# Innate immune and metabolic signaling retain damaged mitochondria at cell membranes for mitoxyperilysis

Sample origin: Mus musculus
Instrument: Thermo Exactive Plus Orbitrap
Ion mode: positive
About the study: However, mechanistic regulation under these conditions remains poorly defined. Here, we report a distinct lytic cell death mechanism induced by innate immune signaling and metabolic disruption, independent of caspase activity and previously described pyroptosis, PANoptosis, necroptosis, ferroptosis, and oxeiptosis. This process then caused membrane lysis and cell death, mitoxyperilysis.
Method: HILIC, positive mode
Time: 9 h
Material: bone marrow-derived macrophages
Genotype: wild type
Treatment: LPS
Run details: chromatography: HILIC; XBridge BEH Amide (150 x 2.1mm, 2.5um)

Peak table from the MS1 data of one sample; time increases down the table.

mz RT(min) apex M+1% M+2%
488.6545 15.08 9.9e6 - -
434.6897 15.08 8.9e6 - -
200.8590 15.08 8.9e6 - -
428.6985 15.08 7.9e6 - -
492.6486 15.08 6.6e6 - -
318.7725 15.08 4.7e6 - -
548.6105 15.08 3.9e6 - -
546.6134 15.08 3.5e6 - -
784.4362 15.08 3.4e6 - -
80.9478 15.12 2.2e8 - -
82.9448 15.12 7.7e7 - -
256.8201 15.12 2.7e7 - -
198.8619 15.12 2.7e7 - -
196.8649 15.12 2.6e7 - -
254.8231 15.12 2.2e7 - -
258.8171 15.12 1.3e7 - -
372.7369 15.12 1.1e7 - -
374.7340 15.12 8.9e6 - -
138.9063 15.12 8.8e6 - -
140.9033 15.12 7.0e6 - -
370.7399 15.12 5.7e6 - -
376.7310 15.12 3.7e6 - -
174.0136 15.16 7.2e6 6 -
570.6569 15.16 4.5e6 - -
632.6090 15.16 3.3e6 - -
688.5697 15.16 3.2e6 - -
220.9092 15.19 7.7e7 2 66
396.7814 15.19 1.9e7 2 63
338.8228 15.19 1.8e7 - -
278.8674 15.19 1.8e7 - -
280.8644 15.19 1.8e7 - -
454.7401 15.19 1.3e7 - -
336.8258 15.19 1.3e7 - -
394.7843 15.19 1.1e7 - -
456.7372 15.19 9.4e6 - -
512.6990 15.19 8.4e6 - -
340.8198 15.19 8.3e6 - -
514.6961 15.19 7.8e6 2 53
452.7431 15.19 6.2e6 - -
282.8615 15.19 5.4e6 - -
572.6540 15.19 5.3e6 - -
594.7016 15.19 5.1e6 - -
596.6987 15.19 5.1e6 - -
630.6119 15.19 4.8e6 - -
534.7466 15.19 3.8e6 - -
510.7019 15.19 3.6e6 - -
628.6148 15.19 3.5e6 - -
574.6511 15.19 3.4e6 - -
140.0681 15.23 4.1e7 6 -
420.8259 15.23 1.6e7 4 49
302.9117 15.23 1.3e7 - -
418.8289 15.23 1.2e7 - -
360.8702 15.23 1.1e7 - -
362.8672 15.23 1.1e7 - -
478.7847 15.23 1.1e7 - -
162.9507 15.23 9.2e6 - -
536.7437 15.23 8.8e6 - -
304.9088 15.23 8.6e6 - -
224.9032 15.23 7.9e6 - -
480.7817 15.23 6.6e6 - -
538.7407 15.23 6.4e6 - -
476.7877 15.23 6.0e6 - -
560.7873 15.23 4.9e6 - -
230.9379 15.23 4.7e6 - -
618.7450 15.23 4.2e6 - -
364.8643 15.23 3.6e6 - -
558.7902 15.23 3.3e6 - -
244.9534 15.27 2.1e8 4 33
384.9146 15.27 2.2e7 5 63
466.9178 15.27 2.1e7 - -
326.9561 15.27 2.1e7 7 31
468.9148 15.27 1.4e7 - -
548.9214 15.27 1.3e7 - -
442.8733 15.27 1.2e7 - -
444.8704 15.27 1.1e7 - -
630.9229 15.27 8.1e6 - -
550.9184 15.27 7.8e6 - -
632.9197 15.27 5.5e6 - -
194.0220 15.27 3.4e6 6 -
408.9591 15.31 3.6e7 10 33
490.9625 15.31 3.0e7 11 32
572.9651 15.31 2.2e7 13 30
654.9676 15.31 1.9e7 13 26
254.9822 15.31 8.4e6 6 -
736.9703 15.34 1.5e7 19 30
818.9728 15.34 1.4e7 27 26
789.9931 15.34 4.1e6 - -
418.9879 15.34 3.9e6 - -
500.9914 15.34 3.8e6 - -
830.9949 15.34 3.6e6 - -
871.9956 15.34 3.5e6 41 -
271.0018 15.38 6.0e6 7 -
203.0524 15.38 5.2e6 7 -
226.1046 15.45 1.3e7 9 -
802.0154 15.45 7.3e6 - -
308.1072 15.45 5.9e6 13 -
884.0180 15.45 5.3e6 18 -
802.5172 15.45 3.5e6 - -
204.1228 15.45 3.3e6 - -
185.1147 15.49 3.0e8 9 -
162.0500 15.57 5.5e7 5 -
326.0554 15.57 4.4e7 10 1
572.0643 15.57 1.5e7 12 3
490.0618 15.57 1.4e7 16 -
408.0584 15.57 9.1e6 13 -
654.0669 15.57 8.0e6 17 5
736.0695 15.57 5.5e6 24 -
818.0721 15.57 3.9e6 23 -
226.0447 15.61 9.8e6 10 -
244.0527 15.61 5.8e6 7 -
390.0502 15.61 4.0e6 - -
169.9857 15.64 1.2e8 2 4
333.9910 15.64 6.7e7 7 5
580.0000 15.64 4.4e7 13 4
497.9975 15.64 3.5e7 11 4
148.0038 15.64 3.1e7 2 4
251.9883 15.64 3.1e7 4 5
415.9941 15.64 3.1e7 8 4
662.0026 15.64 2.0e7 15 3
744.0052 15.64 1.6e7 17 -
644.9930 15.64 1.0e7 - -
826.0077 15.64 1.0e7 22 -
398.9845 15.64 8.1e6 - -
562.9904 15.64 7.4e6 - -
480.9878 15.64 7.1e6 - -
316.9815 15.64 6.3e6 - -
391.0487 15.64 5.4e6 - -
726.9954 15.64 4.4e6 - -
637.0570 15.64 4.0e6 16 -
808.9981 15.64 3.6e6 - -
205.0680 15.72 5.0e7 6 -
104.1069 15.72 3.3e6 - -
226.1046 15.75 3.5e7 9 -
308.1072 15.75 1.3e7 13 -
167.0313 15.75 8.2e6 - -
204.1228 15.75 6.9e6 - -
390.1101 15.75 3.1e6 - -
160.0343 15.79 9.0e6 6 -
324.0397 15.79 7.1e6 10 -
203.0523 15.87 6.8e7 7 -
720.0127 15.87 5.9e6 15 -
433.0036 15.90 1.8e8 12 2
351.0005 15.90 1.1e8 - -
597.0096 15.90 1.0e8 16 3
761.0132 15.90 5.7e7 19 5
843.0157 15.90 4.9e7 21 5
270.0011 15.90 3.5e7 - -
884.0177 15.90 7.7e6 20 -
802.5169 15.90 4.1e6 11 -
884.5194 15.90 3.7e6 15 -
515.0070 15.94 1.8e8 14 3
679.0109 15.94 8.0e7 17 4
802.0152 15.94 1.0e7 16 -
843.5174 15.94 4.0e6 20 -
183.0991 15.94 3.2e6 12 -
225.0341 16.05 1.4e7 6 -
389.0396 16.05 7.6e6 9 -
635.0479 16.05 6.3e6 17 -
165.0133 16.05 3.6e6 - -
553.0464 16.05 3.5e6 9 -
268.9977 16.09 5.3e8 - -
352.0038 16.09 1.1e7 16 -
187.9985 16.09 7.5e6 2 -
611.0799 16.20 6.6e7 17 3
693.0824 16.20 5.4e7 19 3
775.0849 16.20 2.7e7 22 4
857.0876 16.20 1.5e7 - -
734.0843 16.20 4.3e6 15 -
864.1232 16.20 4.2e6 - -
727.0487 16.20 3.2e6 45 -
261.0872 16.24 1.5e9 9 4
283.0690 16.24 4.7e8 9 4
365.0719 16.24 1.4e8 11 5
447.0750 16.24 1.1e8 13 5
499.1859 16.24 7.5e7 15 9
239.1055 16.24 6.9e7 8 5
543.1500 16.24 6.8e7 15 7
529.0785 16.24 6.6e7 14 4
625.1515 16.24 5.8e7 18 7
707.1540 16.24 5.2e7 22 7
521.1680 16.24 4.7e7 16 8
789.1565 16.24 3.8e7 27 6
871.1591 16.24 2.2e7 27 6
803.2281 16.24 2.2e7 28 13
885.2307 16.24 1.4e7 35 12
781.2459 16.24 1.1e7 - -
262.0849 16.24 8.4e6 - -
759.2637 16.24 7.9e6 - -
666.1533 16.24 7.4e6 46 -
748.1544 16.24 6.6e6 47 -
302.1136 16.24 5.6e6 14 -
423.2124 16.24 5.1e6 - -
700.1182 16.24 4.8e6 46 -
659.1175 16.24 4.7e6 41 -
782.1206 16.24 4.6e6 48 -
830.1585 16.24 4.5e6 76 -
618.1156 16.24 4.4e6 50 -
741.1201 16.24 4.1e6 61 -
823.1228 16.24 4.0e6 30 -
796.1920 16.24 3.9e6 75 -
